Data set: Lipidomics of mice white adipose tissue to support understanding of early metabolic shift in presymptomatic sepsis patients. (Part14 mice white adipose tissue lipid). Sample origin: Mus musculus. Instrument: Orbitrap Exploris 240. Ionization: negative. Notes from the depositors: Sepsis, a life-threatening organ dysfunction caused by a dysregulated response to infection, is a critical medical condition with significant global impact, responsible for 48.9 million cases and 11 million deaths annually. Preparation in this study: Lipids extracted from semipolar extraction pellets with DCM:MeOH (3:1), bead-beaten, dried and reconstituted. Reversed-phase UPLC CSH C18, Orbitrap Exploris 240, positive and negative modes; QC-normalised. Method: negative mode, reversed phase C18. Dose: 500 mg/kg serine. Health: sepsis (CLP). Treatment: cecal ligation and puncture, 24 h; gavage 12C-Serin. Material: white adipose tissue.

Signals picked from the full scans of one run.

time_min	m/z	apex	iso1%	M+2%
13.27	1174.289	1.5e5	-	-
13.27	255.822	1.4e5	-	-
13.27	802.364	1.2e5	-	-
13.28	1025.253	2.0e5	99	68
13.28	1352.003	1.7e5	-	-
13.29	1178.184	6.4e5	67	-
13.29	1223.182	2.6e5	81	-
13.29	449.312	1.9e5	-	-
13.29	1371.933	1.6e5	116	-
13.29	803.359	1.5e5	-	-
13.29	1040.214	1.3e5	89	-
13.29	1039.212	1.2e5	-	-
13.29	456.862	1.0e5	-	-
13.29	751.494	1.0e5	-	-
13.29	250.847	9.2e4	-	-
13.30	937.111	1.9e5	-	-
13.30	365.884	1.8e5	-	-
13.30	951.163	1.7e5	81	-
13.30	522.195	1.4e5	-	-
13.30	371.065	1.0e5	-	-
13.30	824.361	9.5e4	-	-
13.30	1185.733	9.3e4	-	-
13.31	1161.218	7.2e5	98	-
13.31	843.659	2.0e5	-	-
13.31	576.863	1.5e5	-	-
13.31	352.853	1.3e5	-	-
13.31	433.871	9.0e4	-	-
13.32	493.242	3.1e5	24	-
13.32	210.950	2.3e5	-	-
13.32	256.955	1.9e5	-	-
13.32	697.498	1.2e5	53	-
13.32	752.340	9.5e4	-	-
13.33	1079.187	6.8e5	80	75
13.33	1180.118	4.0e5	77	82
13.33	1003.170	3.7e5	-	-
13.33	1001.171	3.2e5	94	-
13.33	817.643	2.5e5	55	-
13.33	1179.126	1.6e5	-	-
13.33	1294.167	9.5e4	-	-
13.35	221.842	2.9e5	-	-
13.37	219.845	4.6e5	-	-
13.37	502.138	3.1e5	29	66
13.37	215.868	2.5e5	-	-
13.37	626.252	1.5e5	-	-
13.38	512.166	2.0e5	-	-
13.39	749.381	1.4e5	-	-
13.39	747.384	1.3e5	-	-
13.39	271.921	1.3e5	-	-
13.40	1120.207	3.3e5	46	31
13.40	221.025	3.2e5	-	-
13.40	1213.157	1.4e5	-	-
13.40	1239.166	1.1e5	-	-
13.40	501.859	9.7e4	-	-
13.40	737.499	9.7e4	-	-
13.41	1229.205	6.5e5	94	109
13.41	609.557	6.0e5	39	-
13.41	740.341	4.0e5	49	96
13.41	1162.218	3.5e5	100	-
13.41	1151.188	2.9e5	-	-
13.41	261.892	2.9e5	-	-
13.41	1180.205	2.6e5	58	36
13.41	669.512	2.6e5	43	-
13.41	1290.172	2.2e5	105	90
13.41	750.368	2.1e5	48	53
13.41	626.548	1.9e5	49	-
13.41	599.529	1.9e5	54	40
13.41	618.221	1.7e5	-	-
13.41	744.336	1.6e5	-	-
13.41	677.544	1.6e5	52	-
13.41	1165.216	1.5e5	-	-
13.41	384.935	1.1e5	-	-
13.41	1211.157	9.8e4	96	-
13.42	1088.154	4.5e5	100	95
13.42	936.110	3.5e5	93	50
13.42	1162.055	2.2e5	66	53
13.42	1160.055	1.8e5	97	-
13.42	1171.085	1.6e5	92	-
13.42	299.002	1.6e5	-	-
13.42	1170.084	1.3e5	-	-
13.42	306.919	1.2e5	-	-
13.42	954.123	1.2e5	95	46
13.42	259.934	1.0e5	-	-
13.43	1061.138	5.4e5	72	90
13.43	935.111	3.5e5	-	-
13.43	616.224	2.2e5	-	-
13.43	873.669	1.9e5	73	-
13.43	1289.172	1.7e5	-	-
13.43	953.123	1.0e5	-	-
13.44	804.371	4.3e5	40	80
13.44	733.543	2.6e5	47	-
13.44	778.575	2.4e5	54	-
13.44	229.921	2.3e5	-	-
13.44	743.139	1.8e5	59	63
13.44	1092.154	1.6e5	81	-
13.44	802.576	1.3e5	55	-
13.44	313.968	9.6e4	-	-
13.44	299.866	9.5e4	-	-
13.45	843.659	5.3e5	54	21
13.45	1019.221	3.6e5	101	-
13.45	1022.220	1.8e5	-	-
